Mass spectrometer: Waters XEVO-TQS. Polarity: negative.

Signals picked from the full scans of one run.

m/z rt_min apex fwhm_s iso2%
249.586 6.76 3.3e6 41 -
598.784 6.76 3.2e6 10 -
176.715 6.76 3.0e6 59 -
352.867 6.76 3.0e6 22 -
135.603 6.76 2.9e6 20 -
174.345 6.80 9.8e6 20 -
305.294 6.80 8.3e6 22 -
304.397 6.80 7.5e6 20 -
424.321 6.80 7.0e6 12 -
305.358 6.80 6.0e6 18 -
435.141 6.80 5.5e6 12 -
175.754 6.80 5.0e6 12 -
304.333 6.80 3.9e6 24 -
434.693 6.80 3.8e6 16 -
176.843 6.80 3.8e6 31 -
175.626 6.80 3.6e6 16 -
176.138 6.80 3.5e6 16 -
147.386 6.80 3.1e6 22 -
176.331 6.80 2.6e6 22 -
454.925 6.80 2.6e6 14 -
424.385 6.83 6.5e6 12 -
434.949 6.83 5.2e6 18 -
434.821 6.83 4.9e6 14 -
435.013 6.83 4.3e6 14 -
434.757 6.83 4.2e6 18 -
434.565 6.83 4.2e6 16 -
434.437 6.83 4.0e6 18 -
176.074 6.83 3.9e6 31 -
175.498 6.83 3.7e6 29 -
250.034 6.83 3.4e6 35 -
177.099 6.83 3.3e6 31 -
175.434 6.87 8.7e6 27 -
434.885 6.87 3.8e6 14 -
176.651 6.87 3.7e6 33 -
434.501 6.87 3.7e6 18 -
176.523 6.87 3.7e6 35 -
435.205 6.87 3.1e6 8 -
175.818 6.87 2.9e6 29 -
245.936 6.87 2.8e6 22 -
136.371 6.90 9.2e6 33 -
146.425 6.90 7.9e6 35 -
435.077 6.90 4.5e6 10 -
146.361 6.90 3.5e6 10 -
161.794 6.90 2.9e6 20 -
161.602 6.90 2.8e6 33 -
245.872 6.90 2.5e6 12 -
246.064 6.90 2.5e6 18 -
177.163 6.90 2.2e6 18 -
176.395 6.93 3.5e6 45 -
232.233 6.97 8.0e6 14 -
352.995 6.97 7.9e6 8 -
353.251 6.97 7.8e6 12 -
353.123 6.97 7.6e6 12 -
353.379 6.97 7.6e6 18 -
353.315 6.97 7.3e6 10 -
353.443 6.97 6.3e6 10 -
147.322 6.97 5.3e6 35 -
177.035 6.97 4.2e6 37 -
176.907 6.97 4.2e6 35 -
176.267 6.97 3.1e6 33 -
161.922 6.97 2.8e6 20 -
246.128 6.97 2.7e6 31 -
279.105 6.97 2.3e6 10 -
234.346 7.00 9.5e6 18 -
230.312 7.00 8.5e6 18 -
136.307 7.00 6.4e6 63 -
132.273 7.00 5.9e6 49 -
236.844 7.00 5.8e6 18 -
237.036 7.00 4.9e6 14 -
176.971 7.00 3.9e6 29 -
305.422 7.00 3.2e6 14 -
246.000 7.00 3.2e6 12 -
176.459 7.00 3.1e6 43 -
133.233 7.04 9.6e6 84 -
236.716 7.04 6.2e6 77 -
236.908 7.04 6.2e6 14 -
322.966 7.04 2.7e6 20 -
121.706 7.04 2.6e6 27 -
322.453 7.04 2.5e6 16 -
121.898 7.04 2.4e6 20 -
137.204 7.07 6.6e6 92 -
236.459 7.07 6.1e6 18 -
160.257 7.07 3.2e6 55 -
138.804 7.07 2.5e6 20 -
324.438 7.07 2.2e6 12 -
158.336 7.10 2.6e6 18 -
122.026 7.10 2.4e6 14 -
121.834 7.10 2.4e6 16 -
134.258 7.14 5.9e6 45 -
347.681 7.14 2.8e6 14 -
161.538 7.14 2.3e6 14 -
135.282 7.17 5.1e6 96 -
162.114 7.17 2.8e6 10 -
324.502 7.21 3.2e6 18 -
233.258 7.21 2.2e6 41 -
249.266 7.27 2.1e6 16 -
297.674 7.34 2.5e6 18 -
236.331 7.41 4.1e6 59 -
176.587 7.41 3.2e6 49 -
327.192 7.41 2.8e6 51 -
327.320 7.41 2.6e6 37 -
258.167 7.41 2.3e6 18 -
327.448 7.41 2.0e6 16 -
279.169 7.44 3.0e6 16 -
259.575 7.44 2.0e6 22 -
234.282 7.48 8.9e6 61 -
280.770 7.48 2.6e6 16 -
259.639 7.48 2.2e6 12 -
190.803 7.48 1.9e6 14 -
182.414 7.51 2.5e6 14 -
276.352 7.51 2.0e6 14 -
234.218 7.55 5.7e6 55 -
312.593 7.55 3.0e6 22 -
121.770 7.55 2.7e6 29 -
322.646 7.55 2.3e6 33 -
322.517 7.55 2.2e6 12 -
161.794 7.55 2.0e6 12 -
183.246 7.58 2.6e6 20 -
230.440 7.61 8.9e6 86 -
276.288 7.61 2.4e6 10 -
178.252 7.65 3.6e6 53 -
121.834 7.65 2.9e6 20 -
312.657 7.65 2.0e6 22 -
230.953 7.68 9.5e6 69 -
312.849 7.68 3.3e6 29 -
312.977 7.68 2.9e6 33 -
236.780 7.72 6.7e6 75 -
236.523 7.72 5.9e6 80 -
312.721 7.72 2.6e6 10 -
231.081 7.75 6.4e6 80 -
231.145 7.75 5.2e6 65 -
277.056 7.75 3.7e6 24 -
278.273 7.75 3.5e6 41 -
230.824 7.78 9.4e6 73 -
230.632 7.78 9.1e6 71 -
230.376 7.78 6.6e6 59 -
236.587 7.78 4.9e6 55 -
324.374 7.78 3.3e6 47 -
257.270 7.82 9.6e6 8 -
257.334 7.82 9.2e6 14 -
322.902 7.82 8.5e6 12 -
323.030 7.82 8.2e6 12 -
322.838 7.82 7.5e6 20 -
322.966 7.82 7.5e6 10 -
257.206 7.82 7.5e6 8 -
236.651 7.82 7.5e6 63 -
339.869 7.82 6.5e6 16 -
322.774 7.82 6.2e6 16 -
327.256 7.82 6.0e6 22 -
236.972 7.82 5.0e6 57 -
324.438 7.82 4.9e6 33 -
340.574 7.82 4.9e6 20 -
236.395 7.82 4.5e6 18 -
322.710 7.82 4.0e6 51 -
276.864 7.82 4.0e6 39 -
133.297 7.82 3.9e6 80 -
233.194 7.85 5.5e6 47 -
296.585 7.85 2.7e6 16 -
377.390 7.88 5.7e6 22 -
276.608 7.88 5.7e6 35 -
283.139 7.88 3.0e6 16 -
377.262 7.92 6.7e6 31 -
278.721 7.92 5.1e6 59 -
313.041 7.92 3.3e6 39 -
164.996 7.92 3.1e6 8 -
62.211 7.92 2.8e6 49 -
230.248 7.95 6.3e6 47 -
377.134 7.95 5.2e6 24 -
324.502 7.95 4.7e6 51 -
235.179 7.95 4.6e6 24 -
347.553 7.95 3.6e6 20 -
237.100 7.95 3.5e6 61 -
322.582 7.95 3.1e6 29 -
324.246 7.95 2.6e6 35 -
377.454 7.99 5.1e6 24 -
188.113 7.99 4.7e6 20 -
258.167 7.99 2.5e6 18 -
377.326 8.02 6.0e6 24 -
376.942 8.02 5.4e6 20 -
347.809 8.02 4.9e6 16 -
212.703 8.02 4.1e6 20 -
313.105 8.02 3.6e6 51 -
377.198 8.05 6.3e6 24 -
377.006 8.05 6.3e6 27 -
376.877 8.05 5.0e6 29 -
376.813 8.05 4.4e6 29 -
279.041 8.05 4.1e6 69 -
377.070 8.09 5.9e6 27 -
227.175 8.09 5.4e6 59 -
347.489 8.09 3.9e6 18 -
187.985 8.12 3.9e6 20 -
182.734 8.16 7.3e6 29 -
316.691 8.16 4.1e6 16 -
164.740 8.16 3.9e6 22 -
276.416 8.16 3.8e6 22 -
181.325 8.19 7.2e6 31 -
179.404 8.19 5.9e6 14 -
187.921 8.19 4.8e6 31 -
323.030 8.19 4.4e6 12 -
249.906 8.22 7.5e6 49 -
182.606 8.22 7.0e6 35 -
182.670 8.22 6.4e6 39 -
250.098 8.26 7.5e6 31 -
187.857 8.26 4.5e6 16 -
278.401 8.26 4.2e6 53 -
164.804 8.29 5.2e6 29 -
322.966 8.29 4.8e6 12 -
276.928 8.29 4.6e6 45 -
183.054 8.33 7.2e6 24 -
249.330 8.33 6.8e6 37 -
155.262 8.33 5.3e6 24 -
164.868 8.33 4.9e6 33 -
310.544 8.36 7.4e6 22 -
164.932 8.36 5.0e6 33 -
392.948 8.39 7.1e6 57 -
393.012 8.39 7.0e6 18 -
393.268 8.39 6.8e6 55 -
249.586 8.43 9.2e6 69 -
253.364 8.43 9.0e6 53 -
254.068 8.43 8.9e6 27 -
226.406 8.43 8.7e6 33 -
278.913 8.43 8.6e6 22 -
156.287 8.43 8.5e6 77 -
249.458 8.43 8.4e6 80 -
276.736 8.43 8.2e6 22 -
227.110 8.43 8.2e6 31 -
276.480 8.43 7.8e6 18 -
253.300 8.43 7.7e6 35 -
299.403 8.43 7.7e6 12 -
258.038 8.46 9.7e6 49 -
253.428 8.46 9.4e6 53 -
257.398 8.46 9.3e6 77 -
254.132 8.46 8.0e6 29 -
424.385 8.46 6.9e6 43 -
393.204 8.46 6.6e6 49 -
258.102 8.46 5.7e6 61 -
159.425 8.50 9.7e6 77 -
257.526 8.50 9.3e6 47 -
276.800 8.50 6.3e6 37 -
159.361 8.53 8.5e6 27 -
250.034 8.53 8.2e6 31 -
179.340 8.53 7.9e6 90 -
182.926 8.53 7.4e6 90 -
424.065 8.56 9.3e6 45 -
424.193 8.56 7.4e6 49 -
158.272 8.56 7.2e6 104 -
395.829 8.60 9.5e6 49 -
424.001 8.60 8.2e6 45 -
409.659 8.60 7.3e6 51 -
159.489 8.63 9.8e6 92 -
249.394 8.63 8.1e6 73 -
341.470 8.63 7.9e6 31 -
159.553 8.67 9.8e6 96 -
396.470 8.70 9.5e6 37 -
160.129 8.70 8.8e6 75 -
491.099 8.70 7.8e6 20 -
119.849 8.70 7.6e6 35 -
423.809 8.70 7.5e6 35 -
265.274 8.70 7.3e6 10 -
340.702 8.70 7.0e6 27 -
341.214 8.73 9.3e6 49 -
265.082 8.73 8.9e6 41 -
341.406 8.73 7.6e6 31 -
265.210 8.77 6.8e6 24 -
424.129 8.80 8.7e6 47 -
424.321 8.80 8.7e6 35 -
340.830 8.80 8.3e6 47 -
136.179 8.80 7.4e6 39 -
423.873 8.80 7.2e6 33 -
119.657 8.80 6.7e6 24 -
119.721 8.80 6.2e6 24 -
233.066 8.80 6.1e6 8 -
393.332 8.80 5.8e6 16 -
423.937 8.84 8.9e6 45 -
227.046 8.84 8.3e6 86 -
805.374 8.84 5.6e6 16 -
62.339 8.87 9.1e6 39 -
135.731 8.87 8.7e6 39 -
164.804 8.87 8.5e6 24 -
147.258 8.87 8.4e6 20 -
159.361 8.87 7.6e6 41 -
299.339 8.87 6.4e6 16 -
213.023 8.87 6.0e6 29 -
298.506 8.90 8.7e6 31 -
298.442 8.90 8.7e6 43 -
127.085 8.90 8.4e6 41 -
182.862 8.90 7.7e6 20 -
61.379 8.90 7.7e6 29 -
119.785 8.90 7.6e6 31 -
119.977 8.90 7.6e6 29 -
424.257 8.90 7.4e6 49 -
212.895 8.90 5.7e6 27 -
135.667 8.94 9.5e6 24 -
247.281 8.94 9.1e6 61 -
313.489 8.94 8.8e6 35 -
136.051 8.94 8.7e6 33 -
224.357 8.94 8.1e6 90 -
127.149 8.94 7.7e6 35 -
182.798 8.94 7.6e6 80 -
182.606 8.94 7.6e6 27 -
182.670 8.94 7.1e6 35 -
340.766 8.94 6.7e6 29 -
135.795 8.97 9.4e6 37 -
136.115 8.97 8.6e6 37 -
126.701 8.97 8.5e6 41 -
136.243 8.97 7.7e6 35 -
250.034 8.97 7.7e6 27 -
135.603 8.97 7.6e6 14 -
182.990 8.97 7.2e6 31 -
182.734 8.97 7.1e6 24 -
120.169 8.97 6.8e6 31 -
395.637 8.97 6.4e6 27 -
264.826 8.97 5.8e6 20 -
135.859 9.01 9.5e6 41 -
168.390 9.01 9.2e6 65 -
126.573 9.01 8.2e6 33 -
126.637 9.01 7.8e6 39 -
183.054 9.01 7.8e6 33 -
120.041 9.01 7.3e6 22 -
250.098 9.01 7.1e6 33 -
250.162 9.01 5.3e6 18 -
126.765 9.04 9.8e6 39 -
119.913 9.04 8.1e6 31 -
126.509 9.04 7.5e6 29 -
136.307 9.04 6.6e6 33 -
805.630 9.04 6.1e6 16 -
127.021 9.07 9.9e6 41 -
297.802 9.07 9.7e6 41 -
126.829 9.07 9.2e6 37 -
249.714 9.07 9.1e6 77 -
700.576 9.07 9.0e6 12 -
327.576 9.07 7.2e6 27 -
183.118 9.07 6.8e6 22 -
227.110 9.07 6.4e6 33 -
313.553 9.07 6.0e6 20 -
393.076 9.07 5.7e6 10 -
146.425 9.07 5.6e6 12 -
806.398 9.07 5.0e6 12 -
700.448 9.11 9.7e6 10 -
135.987 9.11 9.2e6 43 -
699.807 9.11 8.8e6 10 -
700.640 9.11 8.6e6 16 -
699.935 9.11 8.1e6 8 -
491.227 9.11 4.7e6 8 -
699.743 9.14 9.9e6 14 -
698.975 9.14 8.1e6 12 -
805.694 9.18 8.0e6 14 -
805.438 9.18 6.8e6 12 -
805.502 9.18 6.3e6 18 -
253.300 9.18 5.9e6 18 -
221.668 9.24 8.5e6 8 -
221.732 9.24 7.8e6 12 -
221.860 9.24 7.2e6 12 -
221.796 9.24 7.0e6 16 -
221.540 9.24 6.6e6 16 -
223.461 9.24 6.5e6 8 -
253.492 9.28 9.4e6 29 -
257.590 9.28 9.0e6 24 -
257.526 9.31 9.8e6 22 -
254.068 9.31 9.2e6 14 -
256.182 9.31 8.8e6 12 -
136.435 9.31 8.6e6 12 -
253.428 9.31 8.3e6 16 -
253.364 9.31 8.2e6 18 -
135.282 9.31 8.1e6 6 -
137.139 9.31 7.8e6 22 -
236.395 9.31 7.7e6 12 -
258.038 9.31 7.6e6 16 -
257.270 9.31 6.7e6 14 -
278.657 9.31 6.6e6 10 -
258.102 9.31 6.6e6 16 -
137.204 9.31 6.3e6 8 -
257.334 9.31 6.2e6 18 -
278.465 9.31 5.9e6 10 -
132.273 9.31 5.6e6 10 -
278.849 9.31 5.5e6 14 -
254.132 9.31 5.4e6 10 -
278.785 9.31 5.3e6 14 -
278.337 9.31 5.1e6 10 -
259.447 9.31 4.9e6 10 -
278.721 9.31 4.9e6 8 -
276.608 9.31 4.8e6 14 -
276.928 9.31 4.5e6 10 -
276.800 9.31 4.4e6 10 -
276.864 9.31 3.9e6 10 -
279.041 9.31 3.5e6 12 -
324.374 9.31 3.2e6 12 -
259.575 9.31 3.2e6 12 -
236.523 9.35 9.7e6 14 -
136.371 9.35 7.7e6 20 -
147.258 9.35 7.6e6 8 -
276.672 9.35 6.6e6 8 -
278.529 9.35 5.5e6 10 -
259.511 9.35 3.7e6 12 -
242.863 9.35 3.6e6 12 -
98.523 9.35 3.4e6 8 -
322.582 9.35 2.9e6 8 -
322.774 9.35 2.8e6 10 -
276.288 9.35 2.1e6 8 -
190.995 9.38 9.8e6 12 -
